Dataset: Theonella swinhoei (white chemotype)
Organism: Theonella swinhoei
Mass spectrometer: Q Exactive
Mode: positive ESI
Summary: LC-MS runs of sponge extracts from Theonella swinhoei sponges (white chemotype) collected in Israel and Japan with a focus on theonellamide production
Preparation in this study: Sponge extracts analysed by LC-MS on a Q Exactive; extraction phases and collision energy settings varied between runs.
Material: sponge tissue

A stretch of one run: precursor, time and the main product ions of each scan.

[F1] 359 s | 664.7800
Product m/z & RelativeIntensity \\
119.997 & 43 \\
147.092 & 999 \\
148.096 & 52 \\
310.023 & 50 \\
341.094 & 44 \\
359.100 & 287 \\
456.725 & 88 \\
648.554 & 48 \\

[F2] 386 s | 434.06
Product m/z & RelativeIntensity \\
72.081 & 189 \\
80.948 & 70 \\
92.107 & 89 \\
158.998 & 59 \\
187.053 & 186 \\
205.039 & 222 \\
206.047 & 53 \\
207.020 & 48 \\
248.080 & 360 \\
249.029 & 304 \\
258.102 & 197 \\
287.069 & 79 \\
302.092 & 999 \\
303.096 & 80 \\
334.727 & 80 \\

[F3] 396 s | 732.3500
Product m/z & RelativeIntensity \\
158.208 & 48 \\
167.093 & 999 \\
168.096 & 58 \\
262.211 & 42 \\
348.155 & 107 \\
360.179 & 74 \\
369.804 & 48 \\
404.354 & 48 \\
405.175 & 78 \\
524.237 & 47 \\
539.209 & 55 \\
550.241 & 63 \\
556.240 & 199 \\
639.275 & 367 \\
648.563 & 54 \\
714.334 & 762 \\
715.336 & 267 \\

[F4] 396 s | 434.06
Product m/z & RelativeIntensity \\
70.066 & 47 \\
72.082 & 155 \\
80.948 & 69 \\
82.945 & 42 \\
158.998 & 46 \\
187.053 & 151 \\
205.039 & 235 \\
205.061 & 48 \\
206.047 & 84 \\
207.019 & 62 \\
230.071 & 64 \\
248.081 & 390 \\
249.030 & 306 \\
258.102 & 217 \\
274.060 & 47 \\
287.069 & 69 \\
302.092 & 999 \\
303.095 & 154 \\

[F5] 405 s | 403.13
Product m/z & RelativeIntensity \\
80.948 & 54 \\
92.088 & 47 \\
92.099 & 166 \\
123.117 & 59 \\
136.870 & 46 \\
158.814 & 42 \\
202.108 & 154 \\
209.132 & 47 \\
222.264 & 43 \\
258.055 & 40 \\
403.131 & 999 \\

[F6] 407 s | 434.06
Product m/z & RelativeIntensity \\
72.082 & 92 \\
158.998 & 102 \\
187.053 & 256 \\
202.107 & 81 \\
205.040 & 270 \\
205.063 & 52 \\
206.047 & 74 \\
207.019 & 60 \\
215.138 & 65 \\
230.072 & 88 \\
231.019 & 55 \\
247.049 & 68 \\
248.081 & 447 \\
249.030 & 346 \\
258.102 & 212 \\
287.068 & 75 \\
302.092 & 999 \\
303.095 & 169 \\

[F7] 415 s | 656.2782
Product m/z & RelativeIntensity \\
56.972 & 20 \\
114.973 & 23 \\
161.108 & 105 \\
264.194 & 24 \\
284.175 & 54 \\
309.179 & 29 \\
349.177 & 53 \\
350.184 & 93 \\
362.171 & 175 \\
363.177 & 27 \\
405.180 & 87 \\
409.196 & 999 \\
409.247 & 41 \\
410.201 & 157 \\
461.196 & 29 \\
504.197 & 32 \\
521.228 & 44 \\

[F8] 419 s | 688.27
Product m/z & RelativeIntensity \\
147.091 & 461 \\
160.166 & 49 \\
359.099 & 269 \\
362.169 & 241 \\
400.984 & 63 \\
405.176 & 999 \\
406.179 & 269 \\
468.332 & 56 \\
477.159 & 51 \\
486.244 & 58 \\
655.262 & 55 \\

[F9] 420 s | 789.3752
Product m/z & RelativeIntensity \\
129.103 & 81 \\
144.149 & 88 \\
152.026 & 86 \\
262.140 & 178 \\
274.713 & 134 \\
481.721 & 154 \\
496.242 & 192 \\
670.706 & 153 \\
675.336 & 180 \\
789.377 & 999 \\

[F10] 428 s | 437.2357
Product m/z & RelativeIntensity \\
70.066 & 85 \\
80.949 & 212 \\
114.917 & 54 \\
185.099 & 58 \\
216.077 & 57 \\
437.235 & 999 \\

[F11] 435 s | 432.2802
Product m/z & RelativeIntensity \\
80.948 & 13 \\
87.044 & 42 \\
89.060 & 999 \\
90.063 & 45 \\
107.071 & 38 \\
131.070 & 28 \\
133.086 & 881 \\
134.089 & 70 \\
175.097 & 12 \\
177.112 & 255 \\
178.116 & 14 \\
221.139 & 27 \\
239.149 & 11 \\
371.224 & 14 \\
415.253 & 55 \\

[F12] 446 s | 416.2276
Product m/z & RelativeIntensity \\
70.066 & 43 \\
80.948 & 64 \\
82.945 & 39 \\
84.081 & 30 \\
104.874 & 28 \\
123.117 & 173 \\
133.086 & 37 \\
145.049 & 39 \\
202.107 & 999 \\
203.110 & 63 \\
218.272 & 32 \\
416.230 & 179 \\

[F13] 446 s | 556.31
Product m/z & RelativeIntensity \\
80.948 & 64 \\
202.107 & 96 \\
210.781 & 48 \\
215.115 & 60 \\
243.109 & 59 \\
295.140 & 172 \\
420.768 & 52 \\
512.319 & 169 \\
556.308 & 999 \\

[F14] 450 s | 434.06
Product m/z & RelativeIntensity \\
72.082 & 318 \\
80.949 & 98 \\
82.945 & 71 \\
86.097 & 232 \\
158.998 & 88 \\
187.053 & 257 \\
205.040 & 255 \\
206.048 & 110 \\
212.104 & 84 \\
214.119 & 117 \\
244.050 & 62 \\
248.082 & 420 \\
249.030 & 226 \\
258.103 & 249 \\
274.061 & 63 \\
287.068 & 77 \\
302.092 & 999 \\
303.096 & 97 \\

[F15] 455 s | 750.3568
Product m/z & RelativeIntensity \\
60.930 & 18 \\
70.066 & 32 \\
80.902 & 20 \\
92.100 & 76 \\
295.118 & 24 \\
316.054 & 23 \\
371.210 & 19 \\
564.652 & 26 \\
714.341 & 82 \\
715.329 & 118 \\
732.345 & 999 \\
733.350 & 450 \\
750.355 & 122 \\

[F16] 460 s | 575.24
Product m/z & RelativeIntensity \\
100.113 & 49 \\
112.087 & 13 \\
114.055 & 10 \\
175.119 & 201 \\
184.088 & 11 \\
185.098 & 18 \\
201.098 & 999 \\
202.101 & 102 \\
263.288 & 11 \\
282.931 & 13 \\
553.246 & 43 \\
553.748 & 21 \\
555.663 & 14 \\
568.431 & 12 \\

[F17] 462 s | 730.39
Product m/z & RelativeIntensity \\
270.923 & 53 \\
285.132 & 51 \\
295.119 & 47 \\
698.362 & 786 \\
699.366 & 463 \\
712.321 & 340 \\
730.390 & 999 \\

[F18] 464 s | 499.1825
Product m/z & RelativeIntensity \\
67.948 & 71 \\
72.082 & 55 \\
80.948 & 100 \\
136.075 & 140 \\
147.044 & 999 \\
148.047 & 75 \\
182.081 & 441 \\
204.065 & 386 \\
261.085 & 92 \\
289.993 & 69 \\
310.261 & 70 \\
380.246 & 87 \\

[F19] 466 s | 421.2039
Product m/z & RelativeIntensity \\
66.974 & 24 \\
70.066 & 26 \\
80.948 & 131 \\
92.099 & 22 \\
113.050 & 24 \\
128.900 & 26 \\
190.176 & 24 \\
421.203 & 999 \\

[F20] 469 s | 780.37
Product m/z & RelativeIntensity \\
320.037 & 61 \\
365.107 & 65 \\
502.739 & 61 \\
552.389 & 81 \\
673.715 & 69 \\
748.342 & 589 \\
749.346 & 250 \\
762.359 & 999 \\
763.360 & 474 \\
780.368 & 792 \\

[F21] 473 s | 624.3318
Product m/z & RelativeIntensity \\
58.940 & 18 \\
60.082 & 44 \\
92.106 & 42 \\
131.169 & 19 \\
143.085 & 19 \\
185.098 & 514 \\
186.105 & 24 \\
229.088 & 999 \\
230.093 & 173 \\
482.975 & 22 \\

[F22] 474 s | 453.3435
Product m/z & RelativeIntensity \\
56.020 & 29 \\
61.066 & 26 \\
80.948 & 45 \\
94.910 & 28 \\
209.164 & 59 \\
210.148 & 56 \\
435.333 & 383 \\
436.336 & 161 \\
453.343 & 999 \\

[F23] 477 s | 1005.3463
Product m/z & RelativeIntensity \\
184.090 & 229 \\
185.098 & 634 \\
186.105 & 120 \\
328.184 & 999 \\
329.186 & 236 \\
879.331 & 126 \\
884.310 & 246 \\
884.817 & 367 \\
885.318 & 255 \\
892.822 & 660 \\
893.324 & 463 \\
893.819 & 940 \\
894.320 & 628 \\
894.826 & 327 \\
901.315 & 214 \\
901.822 & 852 \\
902.318 & 577 \\
902.826 & 280 \\

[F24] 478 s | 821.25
Product m/z & RelativeIntensity \\
120.080 & 68 \\
141.860 & 46 \\
300.187 & 58 \\
709.207 & 90 \\
718.228 & 114 \\
722.213 & 129 \\
722.709 & 145 \\
723.196 & 84 \\
731.217 & 510 \\
731.721 & 416 \\
732.220 & 714 \\
732.723 & 165 \\
754.330 & 999 \\
803.421 & 110 \\

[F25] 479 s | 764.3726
Product m/z & RelativeIntensity \\
70.066 & 76 \\
128.082 & 35 \\
190.086 & 22 \\
269.161 & 68 \\
285.985 & 20 \\
304.128 & 25 \\
365.190 & 28 \\
521.246 & 20 \\
672.313 & 32 \\
697.309 & 39 \\
710.505 & 20 \\
714.335 & 80 \\
715.326 & 101 \\
716.318 & 22 \\
732.345 & 999 \\
733.346 & 410 \\
746.358 & 21 \\
764.373 & 290 \\

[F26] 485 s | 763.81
Product m/z & RelativeIntensity \\
269.161 & 23 \\
365.192 & 12 \\
669.314 & 12 \\
672.313 & 15 \\
687.324 & 24 \\
697.308 & 35 \\
714.335 & 75 \\
715.321 & 65 \\
732.345 & 999 \\
733.348 & 154 \\
746.361 & 20 \\

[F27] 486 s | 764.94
Product m/z & RelativeIntensity \\
269.160 & 23 \\
672.317 & 21 \\
687.325 & 34 \\
697.307 & 38 \\
698.309 & 10 \\
714.337 & 83 \\
715.326 & 88 \\
716.324 & 25 \\
732.346 & 999 \\
733.348 & 499 \\
734.351 & 88 \\
746.359 & 21 \\
747.350 & 13 \\

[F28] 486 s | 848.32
Product m/z & RelativeIntensity \\
135.044 & 16 \\
243.170 & 45 \\
335.102 & 40 \\
434.240 & 57 \\
530.272 & 32 \\
548.284 & 39 \\
643.218 & 32 \\
645.337 & 36 \\
673.329 & 34 \\
710.255 & 14 \\
728.273 & 37 \\
742.386 & 17 \\
754.325 & 192 \\
764.371 & 37 \\
770.290 & 28 \\
800.404 & 39 \\
817.430 & 999 \\
831.446 & 316 \\

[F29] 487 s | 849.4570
Product m/z & RelativeIntensity \\
70.066 & 75 \\
127.099 & 43 \\
195.012 & 49 \\
243.170 & 232 \\
434.242 & 81 \\
548.285 & 75 \\
579.714 & 52 \\
580.603 & 59 \\
817.427 & 603 \\
818.433 & 264 \\
831.443 & 202 \\
849.453 & 999 \\

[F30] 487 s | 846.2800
Product m/z & RelativeIntensity \\
120.081 & 357 \\
135.044 & 999 \\
136.047 & 135 \\
165.102 & 52 \\
192.959 & 20 \\
214.006 & 63 \\
688.209 & 29 \\

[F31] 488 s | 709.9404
Product m/z & RelativeIntensity \\
186.124 & 75 \\
212.103 & 300 \\
214.118 & 999 \\
244.165 & 437 \\
252.309 & 58 \\
270.955 & 65 \\
299.206 & 84 \\
312.708 & 64 \\
325.185 & 131 \\
524.287 & 85 \\
546.838 & 263 \\
547.351 & 181 \\

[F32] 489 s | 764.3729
Product m/z & RelativeIntensity \\
79.931 & 43 \\
122.036 & 38 \\
140.066 & 47 \\
223.057 & 50 \\
223.857 & 53 \\
237.127 & 43 \\
269.163 & 83 \\
317.167 & 45 \\
573.724 & 47 \\
732.345 & 999 \\
733.344 & 398 \\
764.367 & 550 \\

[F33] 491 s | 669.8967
Product m/z & RelativeIntensity \\
148.193 & 56 \\
186.105 & 114 \\
242.825 & 70 \\
315.259 & 84 \\
366.421 & 75 \\
625.367 & 999 \\
626.370 & 429 \\

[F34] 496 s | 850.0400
Product m/z & RelativeIntensity \\
159.091 & 54 \\
199.150 & 28 \\
687.374 & 60 \\
706.614 & 46 \\
756.988 & 50 \\
788.420 & 74 \\
789.425 & 60 \\
831.446 & 999 \\
832.449 & 566 \\
833.438 & 318 \\
834.392 & 74 \\
841.383 & 251 \\
841.887 & 268 \\

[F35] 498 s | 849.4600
Product m/z & RelativeIntensity \\
126.015 & 19 \\
159.091 & 23 \\
194.011 & 24 \\
701.615 & 37 \\
788.426 & 37 \\
831.446 & 994 \\
832.449 & 526 \\
841.386 & 166 \\
841.891 & 69 \\
849.459 & 999 \\

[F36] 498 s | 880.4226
Product m/z & RelativeIntensity \\
148.003 & 16 \\
243.170 & 59 \\
284.170 & 36 \\
477.087 & 27 \\
672.808 & 32 \\
698.784 & 29 \\
839.879 & 49 \\
848.394 & 574 \\
848.896 & 504 \\
849.398 & 323 \\
849.903 & 40 \\
864.408 & 999 \\
864.908 & 934 \\
865.407 & 686 \\
865.910 & 171 \\
871.425 & 36 \\
871.924 & 43 \\
880.422 & 587 \\

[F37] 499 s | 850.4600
Product m/z & RelativeIntensity \\
191.960 & 44 \\
215.929 & 52 \\
221.128 & 47 \\
668.844 & 74 \\
817.431 & 88 \\
831.452 & 999 \\
832.446 & 822 \\
833.434 & 541 \\
838.446 & 72 \\
841.391 & 246 \\
841.886 & 287 \\
850.466 & 820 \\

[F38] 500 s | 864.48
Product m/z & RelativeIntensity \\
243.170 & 53 \\
276.761 & 35 \\
408.741 & 39 \\
434.240 & 44 \\
459.995 & 40 \\
735.386 & 315 \\
831.452 & 541 \\
832.452 & 443 \\
833.447 & 200 \\
847.428 & 52 \\
848.393 & 532 \\
848.901 & 273 \\
849.396 & 193 \\
855.900 & 64 \\
864.484 & 999 \\

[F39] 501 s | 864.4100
Product m/z & RelativeIntensity \\
224.103 & 24 \\
243.170 & 134 \\
310.150 & 26 \\
434.240 & 53 \\
548.282 & 43 \\
619.842 & 24 \\
735.392 & 87 \\
814.420 & 40 \\
815.418 & 32 \\
831.447 & 999 \\
832.451 & 511 \\
833.448 & 171 \\
845.466 & 30 \\
847.444 & 40 \\
848.397 & 196 \\
848.889 & 193 \\
849.391 & 105 \\
849.905 & 35 \\

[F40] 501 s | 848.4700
Product m/z & RelativeIntensity \\
243.766 & 26 \\
257.957 & 31 \\
816.437 & 184 \\
831.446 & 999 \\
848.465 & 405 \\

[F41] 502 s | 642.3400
Product m/z & RelativeIntensity \\
147.961 & 29 \\
149.863 & 26 \\
473.460 & 27 \\
480.118 & 27 \\
486.021 & 28 \\
604.240 & 31 \\
623.326 & 46 \\
642.338 & 999 \\

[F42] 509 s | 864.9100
Product m/z & RelativeIntensity \\
119.889 & 34 \\
243.169 & 60 \\
400.671 & 91 \\
831.448 & 658 \\
832.451 & 744 \\
833.453 & 132 \\
845.456 & 86 \\
848.395 & 599 \\
848.897 & 999 \\
849.397 & 690 \\
849.894 & 370 \\
855.889 & 107 \\
856.399 & 117 \\
857.403 & 274 \\
864.907 & 722 \\

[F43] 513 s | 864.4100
Product m/z & RelativeIntensity \\
222.126 & 37 \\
223.108 & 44 \\
259.306 & 45 \\
601.988 & 62 \\
663.859 & 59 \\
847.434 & 67 \\
848.394 & 999 \\
848.897 & 868 \\
849.403 & 323 \\
855.410 & 84 \\
856.397 & 215 \\
864.399 & 891 \\

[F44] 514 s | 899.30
Product m/z & RelativeIntensity \\
212.007 & 100 \\
240.101 & 999 \\
241.104 & 53 \\
875.894 & 74 \\

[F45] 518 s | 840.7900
Product m/z & RelativeIntensity \\
120.080 & 78 \\
157.125 & 41 \\
165.068 & 47 \\
181.101 & 164 \\
207.112 & 589 \\
209.096 & 999 \\
210.100 & 105 \\
226.122 & 143 \\
388.395 & 62 \\

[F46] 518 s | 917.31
Product m/z & RelativeIntensity \\
709.216 & 91 \\
717.218 & 117 \\
723.218 & 103 \\
726.216 & 127 \\
730.014 & 95 \\
731.218 & 379 \\
732.219 & 420 \\
740.219 & 908 \\
740.729 & 495 \\
741.220 & 999 \\
803.249 & 131 \\
811.764 & 143 \\
812.265 & 344 \\
820.269 & 297 \\
820.774 & 369 \\
821.271 & 637 \\
821.763 & 144 \\
828.260 & 133 \\

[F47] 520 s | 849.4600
Product m/z & RelativeIntensity \\
127.097 & 15 \\
197.242 & 15 \\
212.257 & 18 \\
220.221 & 19 \\
353.196 & 19 \\
386.703 & 21 \\
407.873 & 23 \\
806.383 & 117 \\
831.446 & 999 \\
832.448 & 495 \\
836.377 & 24 \\
841.376 & 141 \\
841.881 & 39 \\
849.460 & 858 \\

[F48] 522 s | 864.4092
Product m/z & RelativeIntensity \\
691.814 & 38 \\
697.802 & 41 \\
706.815 & 61 \\
707.309 & 97 \\
825.891 & 42 \\
827.375 & 35 \\
831.443 & 35 \\
839.883 & 55 \\
840.391 & 37 \\
847.435 & 49 \\
848.394 & 946 \\
848.894 & 962 \\
849.396 & 728 \\
849.890 & 325 \\
850.401 & 112 \\
855.404 & 59 \\
855.913 & 35 \\
864.407 & 999 \\

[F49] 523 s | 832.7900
Product m/z & RelativeIntensity \\
120.081 & 58 \\
137.832 & 32 \\
152.176 & 39 \\
162.092 & 31 \\
165.069 & 42 \\
166.077 & 76 \\
181.101 & 303 \\
207.113 & 657 \\
208.115 & 78 \\
209.096 & 999 \\
210.100 & 73 \\
226.122 & 250 \\
227.125 & 39 \\
235.107 & 100 \\
292.795 & 43 \\
434.242 & 83 \\
530.272 & 67 \\
815.422 & 61 \\

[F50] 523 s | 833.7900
Product m/z & RelativeIntensity \\
120.081 & 78 \\
143.872 & 36 \\
166.076 & 50 \\
181.101 & 233 \\
182.106 & 41 \\
207.113 & 750 \\
209.096 & 999 \\
210.099 & 128 \\
226.122 & 125 \\
226.785 & 48 \\
235.108 & 70 \\
419.514 & 60 \\
817.422 & 81 \\

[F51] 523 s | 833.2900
Product m/z & RelativeIntensity \\
120.081 & 53 \\
132.839 & 25 \\
165.069 & 46 \\
166.077 & 49 \\
181.102 & 193 \\
207.112 & 502 \\
209.096 & 999 \\
210.100 & 102 \\
226.123 & 255 \\
235.107 & 68 \\
355.327 & 48 \\
538.497 & 46 \\
831.446 & 362 \\

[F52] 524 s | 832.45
Product m/z & RelativeIntensity \\
120.081 & 17 \\
165.069 & 20 \\
181.101 & 38 \\
207.112 & 170 \\
209.096 & 270 \\
225.938 & 22 \\
226.123 & 55 \\
235.108 & 31 \\
403.071 & 27 \\
414.041 & 25 \\
442.009 & 30 \\
503.262 & 33 \\
530.273 & 31 \\
635.332 & 31 \\
832.448 & 999 \\

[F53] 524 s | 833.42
Product m/z & RelativeIntensity \\
133.085 & 22 \\
144.081 & 22 \\
181.101 & 68 \\
207.113 & 173 \\
209.096 & 314 \\
217.225 & 27 \\
226.124 & 44 \\
391.190 & 33 \\
717.550 & 40 \\
743.495 & 33 \\
810.945 & 41 \\
816.440 & 44 \\
831.447 & 126 \\
833.432 & 999 \\

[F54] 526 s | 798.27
Product m/z & RelativeIntensity \\
120.081 & 274 \\
165.070 & 47 \\
166.077 & 125 \\
172.076 & 39 \\
181.101 & 249 \\
191.085 & 34 \\
209.096 & 999 \\
210.099 & 149 \\
217.097 & 203 \\
226.122 & 155 \\
328.169 & 162 \\
331.179 & 111 \\
356.165 & 37 \\
373.189 & 505 \\
374.194 & 170 \\
409.664 & 32 \\
693.317 & 35 \\
782.271 & 38 \\

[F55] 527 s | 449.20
Product m/z & RelativeIntensity \\
68.946 & 37 \\
80.948 & 69 \\
89.060 & 71 \\
92.107 & 107 \\
107.967 & 46 \\
295.065 & 46 \\
404.276 & 61 \\
449.198 & 999 \\

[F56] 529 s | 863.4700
Product m/z & RelativeIntensity \\
131.981 & 47 \\
157.100 & 60 \\
199.772 & 62 \\
241.275 & 78 \\
289.041 & 87 \\
678.409 & 106 \\
819.451 & 137 \\
831.449 & 545 \\
832.455 & 185 \\
848.395 & 541 \\
848.890 & 135 \\
855.406 & 160 \\
863.474 & 999 \\

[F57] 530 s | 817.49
Product m/z & RelativeIntensity \\
113.870 & 38 \\
175.119 & 104 \\
201.098 & 999 \\
242.937 & 68 \\
271.260 & 61 \\
462.222 & 70 \\
521.652 & 69 \\
617.400 & 154 \\

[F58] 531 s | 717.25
Product m/z & RelativeIntensity \\
120.081 & 437 \\
165.102 & 49 \\
166.077 & 89 \\
172.075 & 71 \\
181.101 & 331 \\
194.073 & 48 \\
209.096 & 999 \\
210.099 & 221 \\
217.096 & 217 \\
226.122 & 87 \\
328.169 & 165 \\
331.178 & 57 \\
356.164 & 60 \\
373.191 & 317 \\
374.195 & 59 \\
563.504 & 217 \\
575.501 & 159 \\
576.508 & 84 \\

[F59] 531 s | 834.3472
Product m/z & RelativeIntensity \\
136.977 & 36 \\
165.070 & 54 \\
166.078 & 103 \\
181.101 & 324 \\
182.105 & 56 \\
184.112 & 118 \\
209.096 & 999 \\
210.099 & 129 \\
226.122 & 64 \\
392.935 & 63 \\
722.429 & 81 \\
817.435 & 318 \\

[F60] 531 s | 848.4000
Product m/z & RelativeIntensity \\
309.674 & 26 \\
312.123 & 24 \\
434.239 & 31 \\
831.445 & 999 \\
848.392 & 592 \\

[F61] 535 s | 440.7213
Product m/z & RelativeIntensity \\
96.915 & 59 \\
145.088 & 54 \\
175.119 & 247 \\
217.275 & 56 \\
353.665 & 384 \\
354.166 & 55 \\
362.668 & 373 \\
363.171 & 195 \\
382.893 & 63 \\
410.708 & 126 \\
431.714 & 999 \\
432.217 & 533 \\
432.719 & 77 \\

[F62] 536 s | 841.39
Product m/z & RelativeIntensity \\
175.119 & 222 \\
201.098 & 999 \\
330.182 & 21 \\
490.338 & 11 \\
624.389 & 13 \\
642.396 & 341 \\
642.498 & 13 \\
723.478 & 12 \\
841.382 & 192 \\

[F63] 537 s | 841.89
Product m/z & RelativeIntensity \\
164.925 & 12 \\
175.119 & 214 \\
201.098 & 999 \\
209.097 & 18 \\
289.956 & 14 \\
338.340 & 18 \\
521.912 & 16 \\
605.641 & 20 \\
642.396 & 348 \\
693.907 & 19 \\
737.762 & 18 \\
832.875 & 25 \\
841.891 & 182 \\

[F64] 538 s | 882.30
Product m/z & RelativeIntensity \\
136.075 & 32 \\
151.098 & 26 \\
165.070 & 166 \\
166.077 & 209 \\
181.101 & 321 \\
182.105 & 34 \\
191.085 & 38 \\
194.072 & 53 \\
209.096 & 999 \\
210.099 & 161 \\
226.123 & 58 \\
240.102 & 39 \\
756.550 & 38 \\
849.422 & 35 \\

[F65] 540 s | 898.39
Product m/z & RelativeIntensity \\
212.007 & 116 \\
214.005 & 78 \\
240.101 & 999 \\
241.106 & 113 \\
259.078 & 59 \\
312.229 & 87 \\
354.754 & 65 \\
438.307 & 181 \\
439.309 & 74 \\
440.322 & 105 \\
441.328 & 83 \\
466.303 & 147 \\
484.310 & 125 \\
597.391 & 106 \\

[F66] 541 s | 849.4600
Product m/z & RelativeIntensity \\
127.097 & 44 \\
157.205 & 30 \\
178.915 & 30 \\
210.171 & 45 \\
684.292 & 58 \\
697.803 & 106 \\
698.306 & 67 \\
769.317 & 47 \\
815.409 & 80 \\
831.448 & 999 \\
832.454 & 483 \\
839.893 & 101 \\
840.377 & 66 \\
841.392 & 78 \\

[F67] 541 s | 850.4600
Product m/z & RelativeIntensity \\
602.186 & 43 \\
776.262 & 46 \\
831.445 & 728 \\
832.451 & 533 \\
833.453 & 212 \\
840.888 & 63 \\
841.898 & 56 \\
848.399 & 151 \\
848.894 & 999 \\
850.464 & 402 \\

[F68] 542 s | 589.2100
Product m/z & RelativeIntensity \\
153.070 & 29 \\
165.070 & 178 \\
165.102 & 49 \\
166.077 & 226 \\
167.081 & 28 \\
181.101 & 402 \\
182.106 & 45 \\
191.085 & 34 \\
194.073 & 119 \\
209.096 & 999 \\
210.100 & 153 \\
212.008 & 117 \\
214.006 & 145 \\
258.012 & 36 \\
260.010 & 27 \\
268.010 & 25 \\
327.292 & 26 \\
490.893 & 26 \\

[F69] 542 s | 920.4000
Product m/z & RelativeIntensity \\
175.119 & 211 \\
201.098 & 999 \\
202.101 & 48 \\
408.091 & 21 \\
640.382 & 45 \\
641.381 & 15 \\
720.308 & 189 \\
721.308 & 68 \\
920.397 & 338 \\

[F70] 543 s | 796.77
Product m/z & RelativeIntensity \\
120.081 & 64 \\
141.053 & 24 \\
165.069 & 52 \\
166.078 & 128 \\
181.100 & 259 \\
181.923 & 26 \\
191.085 & 38 \\
194.072 & 35 \\
209.096 & 999 \\
210.099 & 152 \\
215.999 & 32 \\
226.123 & 178 \\
316.275 & 27 \\
447.223 & 31 \\
737.590 & 42 \\

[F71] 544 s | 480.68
Product m/z & RelativeIntensity \\
175.119 & 494 \\
352.655 & 75 \\
361.663 & 72 \\
393.120 & 60 \\
394.122 & 66 \\
402.126 & 133 \\
403.127 & 166 \\
449.661 & 83 \\
450.164 & 80 \\
450.661 & 75 \\
451.162 & 51 \\
462.156 & 58 \\
463.157 & 79 \\
470.671 & 583 \\
471.172 & 344 \\
471.670 & 999 \\
472.171 & 479 \\
472.673 & 141 \\

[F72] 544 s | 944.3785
Product m/z & RelativeIntensity \\
125.016 & 33 \\
139.122 & 45 \\
454.136 & 42 \\
629.977 & 48 \\
768.265 & 234 \\
769.270 & 345 \\
770.266 & 999 \\
771.270 & 360 \\

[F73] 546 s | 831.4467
Product m/z & RelativeIntensity \\
65.069 & 49 \\
70.066 & 55 \\
173.095 & 45 \\
258.856 & 52 \\
264.932 & 50 \\
434.238 & 177 \\
502.833 & 56 \\
530.275 & 170 \\
732.020 & 53 \\
831.443 & 999 \\

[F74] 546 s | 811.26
Product m/z & RelativeIntensity \\
120.081 & 281 \\
124.106 & 41 \\
163.178 & 41 \\
166.077 & 61 \\
181.101 & 305 \\
209.096 & 999 \\
210.100 & 115 \\
214.004 & 104 \\
226.122 & 90 \\
305.219 & 69 \\
323.822 & 64 \\
488.365 & 65 \\
497.847 & 69 \\
509.549 & 71 \\
588.137 & 94 \\
698.227 & 106 \\
755.069 & 81 \\
